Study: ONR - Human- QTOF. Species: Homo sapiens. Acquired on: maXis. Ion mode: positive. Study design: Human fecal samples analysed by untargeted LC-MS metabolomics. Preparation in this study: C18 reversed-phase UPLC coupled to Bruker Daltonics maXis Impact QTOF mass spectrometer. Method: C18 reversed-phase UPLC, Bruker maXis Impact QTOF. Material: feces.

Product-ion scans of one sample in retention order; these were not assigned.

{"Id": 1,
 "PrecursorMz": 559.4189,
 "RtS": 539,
 "mz": [158.963,181.082,216.922,226.953,301.209,302.212,502.334,557.382,559.418],
 "intensity": [33,69,41,32,118,38,34,41,1000]}

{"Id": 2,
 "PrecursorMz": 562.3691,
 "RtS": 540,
 "mz": [281.298,282.280,299.305,310.310,311.309,559.139,559.417,560.132,560.365,560.419,562.369],
 "intensity": [115,580,102,415,72,119,821,55,49,381,1000]}

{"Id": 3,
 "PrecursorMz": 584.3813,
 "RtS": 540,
 "mz": [128.953,181.083,323.181,558.017,582.381,584.384],
 "intensity": [75,73,65,256,91,1000]}

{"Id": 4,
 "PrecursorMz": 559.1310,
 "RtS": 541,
 "mz": [519.308,559.131],
 "intensity": [47,1000]}

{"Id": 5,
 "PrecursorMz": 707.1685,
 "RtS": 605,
 "mz": [184.889,223.059,356.073,357.064,361.036,707.167],
 "intensity": [46,44,58,44,45,1000]}

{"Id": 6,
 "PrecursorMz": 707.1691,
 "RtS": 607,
 "mz": [123.040,179.068,223.063,223.095,237.107,295.153,355.070,357.073,705.492,707.171],
 "intensity": [26,35,25,29,25,29,35,54,50,1000]}

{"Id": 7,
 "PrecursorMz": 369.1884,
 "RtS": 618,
 "mz": [100.076,179.067,183.063,184.887,209.080,237.106,367.201],
 "intensity": [481,831,798,563,443,1000,683]}

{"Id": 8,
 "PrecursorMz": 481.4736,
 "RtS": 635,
 "mz": [123.045,124.042,137.059,169.040,184.888,225.235,226.216,227.220,243.246,244.244,251.124,253.105,281.295,282.277,283.284,310.317,479.212,479.254],
 "intensity": [55,45,47,49,120,112,1000,140,115,44,72,51,97,634,123,54,51,90]}

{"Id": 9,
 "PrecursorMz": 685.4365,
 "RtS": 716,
 "mz": [685.437],
 "intensity": [1000]}

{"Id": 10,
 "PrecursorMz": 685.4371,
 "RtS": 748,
 "mz": [90.976,123.040,153.048,158.964,181.082,197.078,211.093,226.951,253.107,265.108,281.131,311.148,381.193,683.315,683.357,683.440,683.529,685.436],
 "intensity": [41,63,41,74,52,44,38,110,70,44,47,38,64,40,44,70,39,1000]}

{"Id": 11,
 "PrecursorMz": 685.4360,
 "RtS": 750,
 "mz": [90.975,123.041,132.988,158.963,163.001,181.083,193.082,195.100,221.112,226.954,268.121,269.140,307.154,309.168,369.152,683.453,685.436],
 "intensity": [46,72,44,79,82,65,38,38,80,48,48,42,38,47,51,53,1000]}

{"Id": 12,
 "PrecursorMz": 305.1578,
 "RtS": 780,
 "mz": [303.145,305.158],
 "intensity": [117,1000]}

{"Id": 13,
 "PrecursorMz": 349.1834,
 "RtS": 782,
 "mz": [177.095,181.081,291.129,291.152,293.137,347.164,347.211,347.261,349.185],
 "intensity": [40,107,40,69,62,187,36,42,1000]}

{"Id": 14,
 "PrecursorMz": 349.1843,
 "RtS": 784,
 "mz": [209.079,213.010,223.093,261.184,291.123,291.158,291.233,293.139,347.170,349.183],
 "intensity": [28,26,32,25,31,69,25,49,188,1000]}

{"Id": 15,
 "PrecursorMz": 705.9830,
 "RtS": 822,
 "mz": [581.996,602.036,603.022,644.011,644.983,645.027,685.974],
 "intensity": [54,192,58,1000,61,57,54]}

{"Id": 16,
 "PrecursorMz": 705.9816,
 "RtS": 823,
 "mz": [582.011,602.019,644.008,645.008,705.984],
 "intensity": [54,166,1000,89,301]}

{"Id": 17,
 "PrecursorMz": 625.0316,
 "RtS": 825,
 "mz": [477.989,540.006,622.029,623.032],
 "intensity": [46,115,1000,176]}

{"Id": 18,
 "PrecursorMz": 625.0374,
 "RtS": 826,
 "mz": [477.990,540.006,622.029,623.032],
 "intensity": [46,111,1000,180]}
